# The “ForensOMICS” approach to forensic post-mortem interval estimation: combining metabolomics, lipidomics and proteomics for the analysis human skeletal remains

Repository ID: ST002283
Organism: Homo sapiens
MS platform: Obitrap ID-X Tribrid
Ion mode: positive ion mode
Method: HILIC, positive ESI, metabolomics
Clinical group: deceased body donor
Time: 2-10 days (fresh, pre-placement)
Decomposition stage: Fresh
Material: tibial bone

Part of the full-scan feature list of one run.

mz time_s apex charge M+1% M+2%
688.300 538 7.9e4 - - -
334.147 538 6.2e4 - - -
396.235 538 6.2e4 - - -
161.103 538 5.9e4 - - -
265.126 539 1.9e5 - - -
188.139 540 1.1e5 - - -
299.218 540 8.2e4 - - -
492.253 540 7.4e4 - - -
272.171 540 6.9e4 - - -
210.121 540 5.6e4 - - -
313.197 541 2.5e5 1 12 -
553.852 541 1.1e5 - - -
298.024 541 8.2e4 - - -
608.875 541 6.9e4 - - -
757.814 541 6.1e4 - - -
621.840 542 1.2e5 - - -
689.827 542 7.8e4 - - -
281.904 543 2.9e5 - - -
417.879 543 1.2e5 - - -
306.893 543 9.4e4 - - -
442.869 543 6.7e4 - - -
130.159 543 2.5e5 - - -
126.054 543 2.2e5 - - -
349.891 543 1.6e5 - - -
463.190 543 1.5e5 - - -
173.461 543 1.3e5 - - -
162.050 543 1.2e5 - - -
272.160 543 1.1e5 - - -
601.305 543 1.0e5 - - -
380.190 543 9.2e4 - - -
423.232 543 8.6e4 - - -
184.985 543 8.3e4 - - -
440.249 543 7.4e4 - - -
328.197 543 7.3e4 - - -
291.142 543 6.7e4 - - -
269.171 543 6.5e4 - - -
463.226 543 6.0e4 - - -
357.176 543 5.7e4 - - -
216.922 544 1.1e5 - - -
299.218 544 1.1e5 - - -
287.181 544 7.9e4 - - -
441.208 544 6.6e4 - - -
352.977 544 6.0e4 - - -
314.134 544 6.1e4 - - -
301.186 545 1.7e5 1 11 -
333.152 545 1.1e5 - - -
363.199 545 8.2e4 - - -
117.073 547 1.5e5 - - -
133.133 548 3.6e5 - - -
323.168 548 3.4e5 - - -
130.158 548 3.4e5 - - -
589.305 548 1.1e5 - - -
384.224 548 1.1e5 - - -
414.234 548 1.0e5 - - -
288.202 548 7.6e4 - - -
537.675 548 7.3e4 - - -
451.227 548 3.2e5 - - -
126.054 548 2.4e5 - - -
681.492 548 2.1e5 2 89 -
324.163 548 2.0e5 - - -
476.305 548 2.0e5 - - -
406.205 548 1.9e5 - - -
491.257 548 1.9e5 - - -
239.110 548 1.8e5 - - -
465.242 548 1.7e5 - - -
830.374 548 1.7e5 1 40 -
549.414 548 1.6e5 2 53 -
309.152 548 1.6e5 - - -
563.290 548 1.3e5 - - -
409.216 548 1.1e5 - - -
575.289 548 1.0e5 - - -
429.244 548 9.4e4 - - -
371.228 548 9.0e4 - - -
283.137 548 8.2e4 - - -
305.156 548 8.0e4 - - -
588.310 548 8.0e4 - - -
131.081 548 7.6e4 - - -
687.429 548 7.4e4 2 88 -
203.126 548 7.3e4 - - -
755.528 548 6.9e4 - - -
469.276 548 6.9e4 - - -
372.164 548 6.3e4 - - -
599.377 548 6.3e4 - - -
327.200 548 6.2e4 - - -
399.234 548 5.9e4 - - -
751.417 548 5.8e4 - - -
518.268 549 2.8e5 - - -
637.466 549 2.5e5 2 65 -
615.452 549 2.5e5 2 71 -
420.221 549 2.2e5 - - -
659.479 549 2.2e5 2 82 -
370.208 549 2.2e5 1 19 -
593.440 549 2.2e5 2 61 -
388.253 549 2.0e5 1 26 -
432.279 549 1.9e5 - - -
703.505 549 1.9e5 2 101 -
725.518 549 1.8e5 2 94 -
364.195 549 1.8e5 - - -
747.531 549 1.7e5 2 78 -
571.427 549 1.7e5 2 61 -
